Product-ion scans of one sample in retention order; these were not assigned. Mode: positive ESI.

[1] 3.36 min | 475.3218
Minor: m/z 192.224, 201.072, 265.906, 296.812, 300.005, 346.059, 362.087, 376.052, 388.842, 405.040
Intermediate: m/z 165.018, 423.285, 437.229
Dominant: m/z 475.325

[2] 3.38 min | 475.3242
Minor: m/z 301.098, 328.778, 355.089, 377.978, 416.032, 460.872
Intermediate: m/z 111.032, 220.905, 289.978, 318.894, 328.291, 367.189, 406.854
Dominant: m/z 475.323

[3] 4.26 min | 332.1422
Minor: m/z 143.988, 176.964
Intermediate: m/z 78.027, 105.020, 107.024, 111.030, 150.052, 184.028, 200.067, 203.092, 204.011, 212.193, 225.132
Dominant: m/z 149.049

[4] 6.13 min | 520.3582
Minor: m/z 85.010, 443.290, 485.865
Intermediate: m/z 104.095, 144.091, 181.079, 237.147, 238.162, 265.247, 295.146, 401.822, 431.271
Dominant: m/z 184.065, 236.142

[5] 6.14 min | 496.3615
Minor: m/z 104.093, 236.188, 312.768, 445.914
Intermediate: m/z 144.088, 184.066, 198.913, 204.034, 218.109, 237.146, 321.156
Dominant: m/z 236.142, 478.351, 496.363

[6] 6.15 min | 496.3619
Intermediate: m/z 57.079, 116.108, 138.898, 184.066, 185.068, 203.042, 228.969, 237.145, 326.770, 337.088, 346.148, 478.343
Dominant: m/z 236.144, 496.360

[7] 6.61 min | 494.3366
Intermediate: m/z 104.099, 126.123, 221.228, 240.241, 247.041, 247.205, 257.238, 296.723, 314.270, 331.273, 464.272
Dominant: m/z 117.083, 239.232, 313.266

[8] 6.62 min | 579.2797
Intermediate: m/z 109.090, 111.106, 137.088, 149.010, 212.982, 239.241, 283.843, 302.145, 313.266, 341.048, 524.393
Dominant: m/z 301.137, 353.264, 354.266

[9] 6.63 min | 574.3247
Minor: m/z 205.076, 301.137, 331.280, 516.310
Intermediate: m/z 109.090, 223.094, 239.230, 257.240, 279.151, 314.272, 371.157, 572.358
Dominant: m/z 184.068, 313.271

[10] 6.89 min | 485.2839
Intermediate: m/z 103.936, 104.095, 116.001, 121.053, 194.228, 236.137, 236.188, 276.258, 278.868, 311.332, 314.279, 371.165
Dominant: m/z 98.971, 313.269

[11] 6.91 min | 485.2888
Intermediate: m/z 48.062, 95.076, 104.097, 173.013, 174.020, 187.053, 203.107, 314.273, 315.275, 371.153, 419.286, 438.761
Dominant: m/z 98.970, 313.270

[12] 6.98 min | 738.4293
Intermediate: m/z 145.057, 148.038, 191.066, 221.075, 235.091, 239.090, 256.808, 279.124, 312.785, 359.868, 364.818, 541.298, 738.437
Dominant: m/z 147.037

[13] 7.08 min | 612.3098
Dominant: m/z 132.873, 138.887, 147.056, 151.032, 164.921, 193.080, 227.192, 277.088, 280.837, 357.194, 371.173, 463.205, 519.679, 612.309

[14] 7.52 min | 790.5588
Minor: m/z 121.090, 147.001, 159.071, 255.059, 287.229, 316.764, 329.113, 365.199, 398.224, 599.270, 644.886
Intermediate: m/z 185.070, 790.554
Dominant: m/z 184.065

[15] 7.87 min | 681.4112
Intermediate: m/z 101.044, 133.070, 149.100, 214.059, 230.832, 317.164, 347.247, 604.175, 605.388
Dominant: m/z 527.319, 528.323, 603.381, 621.389, 681.417

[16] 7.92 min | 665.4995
Intermediate: m/z 101.957, 111.103, 125.122, 133.075, 154.953, 175.083, 175.132, 337.154, 559.492
Dominant: m/z 129.992, 148.007, 540.475, 558.485, 665.501

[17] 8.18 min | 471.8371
Intermediate: m/z 85.086, 111.105, 143.055, 144.068, 188.092, 189.106, 195.112, 205.038, 313.301, 379.193
Dominant: m/z 89.046, 133.076, 177.100, 221.132

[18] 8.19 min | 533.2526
Intermediate: m/z 235.089, 269.125, 367.044, 477.287, 500.223, 501.233, 504.236, 513.222, 518.237, 519.245, 531.364
Dominant: m/z 515.246, 516.244, 533.251

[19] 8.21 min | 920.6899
Intermediate: m/z 85.965, 87.030, 134.079, 153.152, 161.114, 175.092, 269.278, 313.363, 518.238, 687.481
Dominant: m/z 89.046, 133.075, 177.104, 920.686

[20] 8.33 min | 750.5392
Intermediate: m/z 366.145
Dominant: m/z 157.091, 198.853, 220.104, 372.737, 374.734, 376.729, 425.734, 428.695, 430.695, 432.691, 481.707, 486.650, 750.533

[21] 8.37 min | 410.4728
Intermediate: m/z 91.042, 114.076, 125.063, 140.994, 158.182, 181.088, 186.214, 200.115, 214.251, 243.094, 250.108, 320.808, 353.122
Dominant: m/z 410.471

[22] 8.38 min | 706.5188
Dominant: m/z 132.050, 146.038, 184.067, 190.018, 198.017, 204.072, 212.032, 222.863, 287.051, 348.951, 398.035, 492.655, 562.499, 706.523

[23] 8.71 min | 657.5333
Intermediate: m/z 151.108, 155.087, 175.088, 515.493, 516.495, 533.512
Dominant: m/z 133.074, 177.106, 221.135, 276.264, 277.261, 334.309, 514.496, 532.512

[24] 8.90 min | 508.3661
Intermediate: m/z 155.089, 362.730, 378.214
Dominant: m/z 89.045, 124.069, 133.075, 144.067, 166.081, 167.080, 175.086, 177.103, 188.097, 331.165, 341.331

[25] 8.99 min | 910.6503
Minor: m/z 84.078, 134.078, 398.240
Intermediate: m/z 89.046, 109.090, 133.073, 154.015, 178.114, 202.026, 254.827, 466.334, 636.920, 906.700
Dominant: m/z 910.652

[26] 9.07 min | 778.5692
Intermediate: m/z 89.042, 90.051, 127.138, 133.077, 134.077, 150.056, 177.110, 201.151, 328.187, 364.178, 383.829, 451.354, 758.562
Dominant: m/z 778.569

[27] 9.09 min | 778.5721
Intermediate: m/z 89.044, 140.063, 177.113, 185.068, 256.819, 283.123, 299.056, 361.909, 372.741, 405.296, 421.181, 432.689, 767.508
Dominant: m/z 778.575

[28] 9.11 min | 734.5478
Intermediate: m/z 63.036, 126.876, 232.057, 254.813, 256.811, 306.865, 357.868, 360.825, 415.821, 463.876, 520.517, 730.596
Dominant: m/z 362.828, 734.549

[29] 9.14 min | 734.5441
Intermediate: m/z 127.138, 160.866, 254.819, 298.221, 357.880
Dominant: m/z 127.060, 133.090, 196.856, 256.818, 307.813, 359.869, 360.826, 364.819, 734.546

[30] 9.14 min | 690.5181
Minor: m/z 177.107, 198.851, 293.162, 354.153
Intermediate: m/z 147.104, 196.858, 294.177, 322.207, 340.784, 351.204, 379.201, 387.364, 390.746
Dominant: m/z 690.519

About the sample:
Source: Porites
Mass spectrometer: maXis
Study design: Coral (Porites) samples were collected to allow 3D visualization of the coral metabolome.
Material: coral tissue
Dataset: 3D Coral Metabolomics
Repository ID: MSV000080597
